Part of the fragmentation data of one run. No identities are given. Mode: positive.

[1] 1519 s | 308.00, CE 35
intense (over 20%): [202.07 244.07 265.97 280.00]
moderate (5 to 20%): [175.06 208.11 209.10 245.14]

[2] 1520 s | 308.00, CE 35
intense (over 20%): [202.01 244.04 265.95 279.99]
moderate (5 to 20%): [174.94 208.09 209.07 245.12]

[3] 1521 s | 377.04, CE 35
intense (over 20%): [307.98 308.99]

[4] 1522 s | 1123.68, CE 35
intense (over 20%): [1065.60 1105.69]
moderate (5 to 20%): [994.58]
faint (up to 5%): [1037.66]

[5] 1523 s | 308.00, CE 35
intense (over 20%): [201.97 244.08 265.94 280.01]
moderate (5 to 20%): [175.02 208.07 209.09 245.13]

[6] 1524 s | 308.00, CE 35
intense (over 20%): [201.98 244.06 265.99 280.00]
moderate (5 to 20%): [175.00 208.08 209.08 245.12]

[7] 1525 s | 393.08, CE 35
intense (over 20%): [247.05]
moderate (5 to 20%): [229.13 375.07]

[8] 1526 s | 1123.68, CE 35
intense (over 20%): [1065.59 1105.69]
moderate (5 to 20%): [994.57]

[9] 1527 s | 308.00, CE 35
intense (over 20%): [201.97 244.09 265.96 280.03]
moderate (5 to 20%): [175.09 208.08 209.12 245.08]

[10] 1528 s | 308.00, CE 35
intense (over 20%): [201.98 244.05 265.99 280.03]
moderate (5 to 20%): [175.00 208.08 209.05 245.07]

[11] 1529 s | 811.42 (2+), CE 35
intense (over 20%): [679.86 680.49 736.64]
moderate (5 to 20%): [666.17 722.38 723.05 737.53 788.19 793.18 801.73 1065.46 1066.49 1164.55 1165.57 1221.58 1222.64]
faint (up to 5%): [727.82 789.11 794.07]

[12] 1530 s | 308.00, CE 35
intense (over 20%): [202.00 244.06 265.95 279.99]
moderate (5 to 20%): [175.01 208.09 209.09 245.04]

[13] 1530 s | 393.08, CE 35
intense (over 20%): [247.03]
moderate (5 to 20%): [229.12 375.14]

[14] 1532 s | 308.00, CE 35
intense (over 20%): [202.09 244.04 265.95 280.03]
moderate (5 to 20%): [175.04 208.08 209.17 245.13]

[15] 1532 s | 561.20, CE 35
intense (over 20%): [399.18]
moderate (5 to 20%): [351.14 365.25 543.18]
faint (up to 5%): [309.13 363.16 381.24]

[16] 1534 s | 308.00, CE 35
intense (over 20%): [202.00 244.05 265.96 279.99]
moderate (5 to 20%): [174.96 208.08 209.08 245.04]

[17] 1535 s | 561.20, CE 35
intense (over 20%): [399.17]
moderate (5 to 20%): [351.27 363.12 543.26]
faint (up to 5%): [309.14 365.19 381.15]

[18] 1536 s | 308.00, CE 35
intense (over 20%): [201.98 244.03 265.92 279.98]
moderate (5 to 20%): [175.04 208.08 209.15 245.06]

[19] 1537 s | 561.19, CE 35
intense (over 20%): [399.16]
moderate (5 to 20%): [351.12 363.09 543.21]
faint (up to 5%): [309.17 365.28 381.21]

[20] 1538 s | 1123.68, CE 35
intense (over 20%): [1065.62 1105.66]
moderate (5 to 20%): [994.58]

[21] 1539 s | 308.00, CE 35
intense (over 20%): [201.99 244.03 266.02 280.00]
moderate (5 to 20%): [174.92 208.08 209.13 245.03]
faint (up to 5%): [180.09]

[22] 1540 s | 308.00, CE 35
intense (over 20%): [202.06 244.05 265.95 280.01]
moderate (5 to 20%): [175.07 208.08 209.12 245.07]

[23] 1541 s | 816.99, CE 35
intense (over 20%): [437.96 439.94 442.07]
moderate (5 to 20%): [242.03 343.98 346.03 348.04 439.09 441.00 457.54 459.62 533.96 536.05 619.12]
faint (up to 5%): [244.15 621.18]

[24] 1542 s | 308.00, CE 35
intense (over 20%): [202.07 244.04 265.93 279.98]
moderate (5 to 20%): [174.98 208.09 209.17 245.07]

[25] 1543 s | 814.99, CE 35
intense (over 20%): [438.01 439.99]
moderate (5 to 20%): [242.04 344.09 346.10 439.13 455.56 457.37 532.03 533.98 617.02 619.05]

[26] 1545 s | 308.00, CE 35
intense (over 20%): [202.08 244.04 265.97 280.00]
moderate (5 to 20%): [174.94 208.06 209.18 245.11]

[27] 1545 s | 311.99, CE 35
intense (over 20%): [203.99 246.04 248.06 269.93 284.02]
moderate (5 to 20%): [177.09 205.98 210.10 211.13 247.08 283.31]
faint (up to 5%): [249.17]

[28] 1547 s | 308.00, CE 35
intense (over 20%): [201.98 244.06 265.95 280.03]
moderate (5 to 20%): [175.11 208.10 209.19 245.06]

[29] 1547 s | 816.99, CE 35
intense (over 20%): [438.03 439.97 441.98]
moderate (5 to 20%): [242.08 343.95 346.00 348.04 439.00 440.97 457.60 459.06 533.98 535.98 619.10]
faint (up to 5%): [244.16 459.88 621.15]

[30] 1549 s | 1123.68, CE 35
intense (over 20%): [1065.60 1105.67]
moderate (5 to 20%): [994.58]

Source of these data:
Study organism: Hevea brasiliensis
Instrument: LTQ-FT (Thermo Fisher Scientific)
Sample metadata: organism: Hevea brasiliensis; isolate: KDRI2022_MSR1_SSP002; tissue: leaf
Study: Hevea brasiliensis leaf metabolite analysis
